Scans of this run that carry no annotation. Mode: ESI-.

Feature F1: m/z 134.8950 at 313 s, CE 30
134.8951 100
134.8671 9
134.0477 2
135.0312 1
134.9221 1
134.9397 1
135.0457 1
134.9160 1

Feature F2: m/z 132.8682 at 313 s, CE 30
132.8682 100
115.9211 29

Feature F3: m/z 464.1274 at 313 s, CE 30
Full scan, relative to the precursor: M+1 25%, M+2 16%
61.9885 100
102.0314 12
84.5744 12
52.1019 12
84.6427 12

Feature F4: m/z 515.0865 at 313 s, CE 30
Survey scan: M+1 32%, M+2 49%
347.0123 100
461.1004 21
348.0118 9
61.9313 7
142.8551 6
131.1452 6

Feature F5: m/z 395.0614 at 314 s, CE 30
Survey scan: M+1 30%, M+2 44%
116.9290 100
54.8930 86
241.8480 80
96.7912 74
111.7086 70

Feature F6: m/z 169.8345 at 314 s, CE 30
134.8660 100
125.0245 94
132.8684 42
169.8349 40
125.0753 11

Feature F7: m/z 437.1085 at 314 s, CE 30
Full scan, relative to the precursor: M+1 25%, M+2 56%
269.0342 100
419.3665 16
253.7109 9
116.9291 9
66.8174 9
340.6116 8
92.2332 7
104.2021 7

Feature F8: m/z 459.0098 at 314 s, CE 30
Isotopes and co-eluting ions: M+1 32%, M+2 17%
116.9288 100
77.1331 80
104.0354 65
58.1518 64
160.4559 64
208.2717 59
74.6095 58
71.6967 55

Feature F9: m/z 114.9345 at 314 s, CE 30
114.9345 100
71.0142 4
44.0084 4

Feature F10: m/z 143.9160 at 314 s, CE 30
99.9260 100
143.9163 29
100.9341 19

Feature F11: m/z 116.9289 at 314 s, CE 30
116.9290 100
99.9261 2
73.0299 1

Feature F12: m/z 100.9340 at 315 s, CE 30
100.9340 100
73.0298 5
59.0140 1
57.0348 1

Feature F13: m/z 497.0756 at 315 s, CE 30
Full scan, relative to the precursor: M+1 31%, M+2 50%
461.0995 100
173.8094 84
274.8832 72
142.1725 71
77.0555 65

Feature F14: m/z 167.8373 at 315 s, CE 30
132.8681 100
167.8370 30
50.3982 13
74.3642 11
42.7470 11

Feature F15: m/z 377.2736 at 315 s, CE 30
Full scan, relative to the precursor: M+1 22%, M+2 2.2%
116.9289 100
56.9806 14
52.0217 11
262.1364 11

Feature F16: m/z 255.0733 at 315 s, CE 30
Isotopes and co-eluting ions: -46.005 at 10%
119.8286 100
149.0934 86
79.2015 78
51.4846 75
239.6295 72
118.4640 72
249.4655 72
59.4190 69
91.4544 68
53.4325 67
64.2159 67
103.0198 65

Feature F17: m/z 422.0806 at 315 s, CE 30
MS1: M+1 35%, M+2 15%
61.9887 100
115.9814 28
218.7347 28
180.1272 26
196.5221 25
68.8464 25
50.7387 24
165.7081 24

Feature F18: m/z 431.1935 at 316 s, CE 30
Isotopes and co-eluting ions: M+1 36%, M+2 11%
431.1938 100
178.9118 24
162.9167 15
413.1855 12
116.9293 10
167.9301 9
284.9739 8
62.8925 8
275.0852 8
202.0212 8

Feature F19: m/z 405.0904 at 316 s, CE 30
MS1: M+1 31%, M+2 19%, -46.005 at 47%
269.0346 100
226.9880 87
68.8501 25
109.7840 24
124.6505 23
248.1373 23

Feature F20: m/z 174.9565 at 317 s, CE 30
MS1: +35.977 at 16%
146.9619 100
44.9983 21
112.0490 14
174.9557 11
96.9580 9
60.9575 9

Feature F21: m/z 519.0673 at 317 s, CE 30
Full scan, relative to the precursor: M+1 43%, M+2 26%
349.0120 100
151.1755 56
83.1067 54
286.3284 52
74.0425 45

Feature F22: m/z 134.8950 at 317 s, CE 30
134.8951 100
134.8672 8
134.0477 2
135.0315 1
134.9222 1
135.0457 1
134.9396 1
134.9161 1

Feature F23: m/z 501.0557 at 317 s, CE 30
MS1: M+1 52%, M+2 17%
439.0230 100
116.9291 87
472.0150 77
231.0175 63
483.3127 57
401.1190 48
465.0431 43
61.9886 43
76.0505 39

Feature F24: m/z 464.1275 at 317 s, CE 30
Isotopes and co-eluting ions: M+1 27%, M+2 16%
61.9886 100
419.0596 9

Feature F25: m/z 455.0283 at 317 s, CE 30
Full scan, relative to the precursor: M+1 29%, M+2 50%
391.2335 100
409.2452 91
286.7765 31
51.8438 30

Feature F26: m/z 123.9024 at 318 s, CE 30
123.9024 100
94.0306 8
51.4371 6

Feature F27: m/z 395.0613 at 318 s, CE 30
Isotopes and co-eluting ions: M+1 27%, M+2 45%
116.9288 100
226.9876 93
269.0350 68
349.0106 54
329.8442 20

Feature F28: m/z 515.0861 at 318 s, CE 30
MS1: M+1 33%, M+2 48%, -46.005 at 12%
347.0121 100
461.0989 26
348.0128 14
347.0628 8
200.1118 5
164.8726 5
95.0809 5
346.9618 4

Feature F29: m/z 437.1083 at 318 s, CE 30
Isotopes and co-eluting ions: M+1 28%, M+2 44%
269.0346 100
419.3676 9
116.9287 8
270.0331 6
288.8734 6
401.1319 5
224.2826 5
61.9886 5

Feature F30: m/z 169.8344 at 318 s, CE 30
134.8658 100
125.0247 75
169.8349 45
132.8682 29
163.8394 11
165.1181 10
101.8906 10
67.9774 9

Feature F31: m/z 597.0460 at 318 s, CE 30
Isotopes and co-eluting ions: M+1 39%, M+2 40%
116.9288 100
157.8566 19
133.0128 17
150.1853 17
117.0704 16

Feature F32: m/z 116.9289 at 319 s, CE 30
116.9289 100
99.9261 2
73.0297 1

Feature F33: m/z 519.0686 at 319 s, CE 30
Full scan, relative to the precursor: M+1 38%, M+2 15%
519.0741 100
349.0098 32
501.0706 28
116.9293 24
407.2493 19

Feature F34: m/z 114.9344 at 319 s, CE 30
114.9344 100
71.0142 6
109.8513 3

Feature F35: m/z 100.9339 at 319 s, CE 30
100.9339 100
73.0297 4
59.0140 1
57.0348 1

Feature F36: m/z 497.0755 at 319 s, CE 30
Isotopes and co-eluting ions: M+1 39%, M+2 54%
62.9720 100
461.1006 96
170.7013 73

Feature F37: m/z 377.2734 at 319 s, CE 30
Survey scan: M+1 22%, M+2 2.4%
217.0230 100
80.9976 85
52.8094 82
69.8275 77
117.7287 76

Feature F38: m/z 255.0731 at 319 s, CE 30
203.0996 100
245.9321 94
66.0997 85

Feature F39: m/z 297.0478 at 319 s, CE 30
297.0486 100
281.0156 35
264.9861 19
278.8186 17
201.9014 12
118.1567 12

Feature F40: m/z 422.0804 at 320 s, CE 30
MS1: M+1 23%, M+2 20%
61.9886 100
185.0249 23
254.0336 20
135.0790 20
137.1357 18

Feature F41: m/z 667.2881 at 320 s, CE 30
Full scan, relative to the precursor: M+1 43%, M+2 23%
265.1485 100
96.9601 3
266.1515 3

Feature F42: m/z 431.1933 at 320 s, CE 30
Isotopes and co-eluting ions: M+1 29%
431.1935 100
178.9117 36
73.0923 9
116.9296 9
162.9163 9
52.9805 8
91.0739 8
264.1639 8
366.7049 7

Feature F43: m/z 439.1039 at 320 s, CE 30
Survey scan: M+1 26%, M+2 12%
265.1480 100
269.0340 98
270.0368 36
271.0324 31
116.9295 23
190.9126 14
118.8344 14
73.8763 13
138.1010 12
158.9675 12
194.1649 12
230.9660 12
166.1571 11

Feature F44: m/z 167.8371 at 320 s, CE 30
132.8684 100
167.8370 33
52.2457 9
148.4176 9
66.4449 9
54.4218 9
94.5191 9
119.9639 8
57.7758 8
69.7086 8

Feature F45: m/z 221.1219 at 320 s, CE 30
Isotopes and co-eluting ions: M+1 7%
135.6723 100
54.6907 99
199.7736 95
178.2799 95
215.5194 93
216.3091 93
214.1518 92

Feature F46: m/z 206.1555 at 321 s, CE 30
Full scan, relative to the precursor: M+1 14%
206.1555 100
60.4371 3
166.9436 3
91.5087 3

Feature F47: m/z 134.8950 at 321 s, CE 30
134.8951 100
134.8671 9
134.0477 2
134.9220 1
134.9401 1
135.0460 1

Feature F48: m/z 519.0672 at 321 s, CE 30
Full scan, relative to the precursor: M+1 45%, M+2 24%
348.0138 100
114.1199 77

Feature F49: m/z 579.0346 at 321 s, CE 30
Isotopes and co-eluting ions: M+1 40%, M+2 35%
116.9289 100
62.0180 12
407.1418 11
417.9043 11
92.9907 11
142.1500 11
345.8815 10

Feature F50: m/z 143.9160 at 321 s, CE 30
99.9262 100
100.9342 40
143.9160 20

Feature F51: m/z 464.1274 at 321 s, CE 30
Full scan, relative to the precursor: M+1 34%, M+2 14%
61.9885 100
419.0542 10
116.9291 3

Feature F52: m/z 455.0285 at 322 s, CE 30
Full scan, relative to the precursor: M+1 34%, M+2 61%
391.2355 100
409.2471 82
131.0714 19
389.7944 18

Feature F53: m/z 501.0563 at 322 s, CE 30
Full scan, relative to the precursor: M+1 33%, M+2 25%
472.0174 100
439.0213 52
116.9292 48
231.0165 32
501.0628 31
494.6712 29
455.0092 28
470.0081 25

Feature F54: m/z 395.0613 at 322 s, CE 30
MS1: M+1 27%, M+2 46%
269.0347 100
116.9288 98
226.9878 87
349.0092 51
194.9060 24
315.7159 18
380.8615 18
147.1132 18

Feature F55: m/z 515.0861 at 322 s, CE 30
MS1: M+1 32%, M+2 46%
347.0120 100
461.0990 22
348.0138 9
141.0287 4
159.0564 4
145.9206 3

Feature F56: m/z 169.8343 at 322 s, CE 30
134.8658 100
125.0249 55
169.8353 30
132.8690 26

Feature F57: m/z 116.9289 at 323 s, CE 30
116.9289 100
99.9261 2
73.0298 1

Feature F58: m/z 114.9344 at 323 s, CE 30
114.9345 100
41.9391 4
49.6521 4
45.4719 4
40.1775 4
112.8254 4
84.6146 4
105.6915 4
60.4044 3

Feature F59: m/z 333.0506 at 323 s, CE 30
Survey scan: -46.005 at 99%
154.9486 100
149.5230 96
67.8156 74
62.3279 74
86.8444 74
96.4513 74
72.0661 72

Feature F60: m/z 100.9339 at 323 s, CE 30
100.9339 100
73.0297 3
59.0140 1
57.0345 1

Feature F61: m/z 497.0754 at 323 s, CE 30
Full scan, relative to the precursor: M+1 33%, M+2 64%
461.1017 100
147.8918 34
235.1416 32
316.9370 30
57.0462 30
168.9893 30

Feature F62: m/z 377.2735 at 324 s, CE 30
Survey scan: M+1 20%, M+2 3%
62.6566 100
50.5979 91
140.1366 91
89.2218 89
192.3776 86
105.2359 86
76.2563 82
107.3383 80
107.3490 76
243.6088 76
130.1023 74

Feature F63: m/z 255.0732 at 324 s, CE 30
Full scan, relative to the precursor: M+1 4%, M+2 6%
171.7440 100
85.8052 92
85.3935 91
50.8126 84
77.5787 82

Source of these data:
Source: Staphylococcus xylosus
Mass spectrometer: Thermo Orbitrap Exploris 120
Study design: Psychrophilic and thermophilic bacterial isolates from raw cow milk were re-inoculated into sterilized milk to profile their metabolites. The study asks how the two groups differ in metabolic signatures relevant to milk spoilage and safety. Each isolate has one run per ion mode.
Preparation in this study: Milk culture extracted with methanol and methyl tert-butyl ether, filtered 0.22 um; reversed-phase UHPLC (HSS T3) on Orbitrap, full scan m/z 70-1050, positive and negative ESI; Compound Discoverer.
Run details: material: sterilized milk culture; method: negative ion mode; group: psychrophile; treatment: psychrophilic isolate inoculated, 6.5 C for 10 days; strain: isolate E63
Data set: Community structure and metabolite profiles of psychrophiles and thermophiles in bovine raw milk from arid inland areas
